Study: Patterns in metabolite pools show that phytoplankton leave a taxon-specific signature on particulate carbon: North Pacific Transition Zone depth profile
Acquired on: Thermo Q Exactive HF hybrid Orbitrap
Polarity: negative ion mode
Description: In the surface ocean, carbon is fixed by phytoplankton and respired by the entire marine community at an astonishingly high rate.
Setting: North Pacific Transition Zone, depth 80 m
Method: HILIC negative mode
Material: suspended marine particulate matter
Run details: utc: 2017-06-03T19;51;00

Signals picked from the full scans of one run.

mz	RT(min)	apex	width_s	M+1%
95.024	14.29	1.1e5	13	-
213.074	14.31	9.0e4	7	-
61.004	14.32	1.5e5	8	-
208.941	14.32	1.3e5	22	-
123.055	14.34	1.2e5	16	-
129.091	14.34	1.1e5	5	-
134.986	14.34	7.8e4	7	-
93.034	14.35	1.8e5	80	-
221.801	14.35	1.6e5	104	-
104.985	14.35	9.6e4	13	-
192.972	14.37	2.9e5	120	-
160.979	14.37	2.2e5	61	-
105.045	14.37	1.9e5	26	-
61.009	14.38	1.6e5	5	-
85.028	14.38	9.6e4	11	-
206.952	14.40	1.5e5	75	-
100.970	14.43	8.8e4	12	-
89.023	14.44	1.9e5	14	-
87.008	14.46	2.2e5	121	-
216.831	14.46	1.2e5	16	-
112.998	14.46	1.1e5	6	-
61.036	14.47	2.8e5	6	-
61.027	14.49	3.5e5	13	-
60.948	14.50	4.2e5	5	-
214.833	14.50	3.6e5	51	-
255.233	14.56	2.9e5	195	-
416.826	14.58	3.8e5	7	-
622.847	14.58	2.7e5	11	-
507.853	14.59	4.1e5	21	-
89.960	14.62	3.9e5	10	-
194.784	14.62	3.1e5	4	-
294.900	14.62	3.0e5	6	-
178.912	14.67	3.9e5	21	-
174.937	14.71	3.9e5	13	-
759.811	14.71	3.7e5	8	-
96.994	14.77	3.8e5	14	-
88.003	14.77	3.1e5	32	-
255.233	14.77	2.6e5	8	-
157.123	14.77	2.4e5	14	-
78.918	14.79	3.8e5	37	-
195.630	14.79	2.7e5	12	-
316.872	14.82	3.7e5	16	-
96.923	14.88	2.9e5	6	-
435.802	14.92	3.6e5	36	-
332.838	14.92	3.5e5	27	-
127.896	14.92	3.2e5	56	-
135.944	14.92	2.6e5	9	-
212.835	14.94	3.0e5	11	-
121.044	14.94	2.6e5	25	-
96.995	14.94	2.5e5	5	-
536.763	14.94	2.2e5	4	-
60.948	14.98	3.5e5	18	-
60.957	14.98	3.4e5	56	-
61.036	15.00	2.5e5	9	-
249.977	15.06	2.7e5	26	-
325.850	15.09	2.9e5	21	-
283.265	15.09	2.2e5	85	-
61.027	15.10	3.5e5	38	-
60.957	15.10	2.5e5	7	-
308.049	15.12	3.3e5	15	-
96.922	15.12	1.3e5	4	-
227.523	15.18	3.4e5	20	-
220.890	15.18	1.3e5	9	-
155.906	15.19	2.1e5	25	-
60.974	15.19	1.6e5	6	-
276.885	15.22	1.3e5	14	-
61.037	15.25	1.6e5	13	-
255.233	15.28	2.7e5	35	-
275.889	15.28	1.6e5	5	-
88.987	15.28	1.3e5	8	-
258.875	15.30	2.4e5	20	-
257.878	15.30	2.0e5	19	-
336.846	15.31	1.4e5	14	-
274.888	15.33	4.2e5	15	-
61.036	15.33	2.7e5	17	-
216.831	15.36	1.6e5	17	-
165.935	15.36	1.1e5	11	-
276.866	15.37	1.4e5	8	-
60.948	15.39	3.6e5	25	-
227.522	15.39	2.5e5	11	-
96.714	15.39	2.2e5	7	-
60.979	15.40	2.1e5	28	-
64.000	15.44	1.7e5	5	-
117.018	15.44	1.4e5	53	-
97.972	15.45	2.3e5	27	-
60.974	15.45	1.9e5	17	-
223.798	15.45	1.4e5	40	-
81.045	15.47	1.5e5	28	-
112.922	15.47	1.3e5	20	-
214.894	15.47	1.3e5	7	-
118.903	15.47	1.2e5	14	-
184.007	15.47	1.2e5	25	-
85.028	15.48	1.3e5	9	-
254.919	15.48	9.2e4	8	-
174.937	15.50	3.2e5	22	-
120.954	15.50	1.4e5	10	-
101.035	15.50	1.2e5	22	-
96.714	15.53	1.1e5	14	-
196.928	15.54	2.7e5	59	-
227.882	15.54	1.4e5	9	-
226.054	15.54	1.1e5	20	-
221.801	15.56	1.3e5	7	-
86.024	15.57	1.8e5	54	-
68.013	15.59	2.9e5	6	-
134.035	15.59	2.3e5	13	-
122.035	15.59	1.8e5	14	-
110.035	15.59	1.5e5	18	-
95.024	15.59	1.5e5	15	-
112.998	15.59	1.3e5	15	-
111.019	15.60	1.0e5	5	-
98.024	15.62	1.4e5	24	-
171.139	15.62	1.2e5	16	-
158.008	15.62	1.2e5	69	-
192.972	15.62	1.1e5	7	-
338.832	15.62	9.8e4	10	-
132.867	15.63	3.0e5	26	-
150.950	15.63	2.3e5	76	-
60.974	15.63	1.5e5	14	-
93.960	15.63	1.4e5	94	-
61.004	15.63	1.2e5	6	-
253.922	15.63	9.7e4	20	-
157.051	15.65	2.5e5	10	-
163.062	15.65	2.4e5	11	-
130.040	15.65	2.1e5	12	-
171.067	15.65	2.1e5	18	-
118.040	15.65	2.0e5	16	-
107.043	15.65	1.7e5	13	-
133.051	15.65	1.7e5	12	-
110.925	15.65	1.6e5	23	-
147.067	15.65	1.3e5	11	-
159.067	15.65	1.3e5	6	-
150.067	15.65	1.2e5	12	-
435.803	15.66	9.0e4	5	-
112.985	15.68	1.3e5	30	-
287.851	15.68	8.6e4	9	-
61.010	15.69	1.8e5	5	-
143.071	15.69	8.9e4	8	-
134.864	15.71	1.5e5	43	-
60.957	15.72	2.2e5	10	-
82.040	15.72	1.4e5	8	-
85.028	15.72	9.3e4	5	-
214.833	15.75	2.8e5	44	-
118.903	15.75	1.2e5	53	-
94.956	15.77	4.0e5	43	-
61.009	15.78	1.8e5	40	-
61.004	15.78	1.7e5	10	-
121.044	15.78	9.8e4	9	-
104.985	15.83	1.2e5	18	-
186.078	15.83	1.2e5	7	-
348.870	15.84	4.0e5	53	-
88.987	15.84	2.3e5	25	-
175.062	15.84	1.2e5	13	-
118.040	15.86	1.9e5	5	-
121.051	15.86	1.9e5	13	-
171.067	15.86	1.7e5	6	-
150.067	15.86	1.7e5	8	-
133.051	15.86	1.6e5	7	-
95.024	15.86	1.5e5	4	-
85.028	15.86	1.4e5	18	-
64.000	15.86	1.2e5	6	-
159.067	15.86	1.1e5	7	-
232.875	15.86	1.0e5	14	-
128.967	15.87	1.4e5	15	-
124.051	15.89	1.3e5	26	-
135.982	15.90	1.1e5	33	-
120.954	15.92	1.4e5	15	-
111.056	15.92	1.3e5	8	-
74.024	15.92	1.1e5	8	-
60.974	15.93	2.0e5	18	-
97.963	15.93	9.4e4	13	-
110.925	15.95	1.3e5	15	-
112.998	15.95	1.1e5	11	-
152.947	15.98	1.7e5	9	-
176.932	15.98	1.2e5	23	-
156.000	15.98	1.1e5	27	-
216.831	15.99	1.3e5	25	-
164.895	16.01	1.2e5	10	-
162.893	16.02	2.7e5	18	-
227.526	16.02	1.4e5	11	-
238.870	16.02	1.3e5	27	-
212.897	16.02	1.1e5	7	-
159.893	16.04	1.7e5	14	-
240.871	16.05	1.8e5	19	-
160.892	16.07	1.9e5	13	-
117.040	16.07	1.9e5	41	-
237.871	16.07	1.7e5	19	-
234.872	16.07	1.4e5	19	-
82.040	16.08	2.4e5	10	-
110.035	16.08	2.1e5	7	-
163.062	16.08	1.8e5	7	-
156.894	16.08	1.4e5	22	-
61.002	16.10	3.6e5	10	-
124.051	16.10	1.4e5	4	-
120.056	16.11	2.9e5	7	-
136.051	16.11	2.6e5	11	-
134.035	16.11	2.6e5	5	-
121.051	16.11	2.4e5	5	-
95.024	16.11	2.1e5	7	-
105.045	16.11	2.0e5	8	-
159.067	16.11	1.9e5	4	-
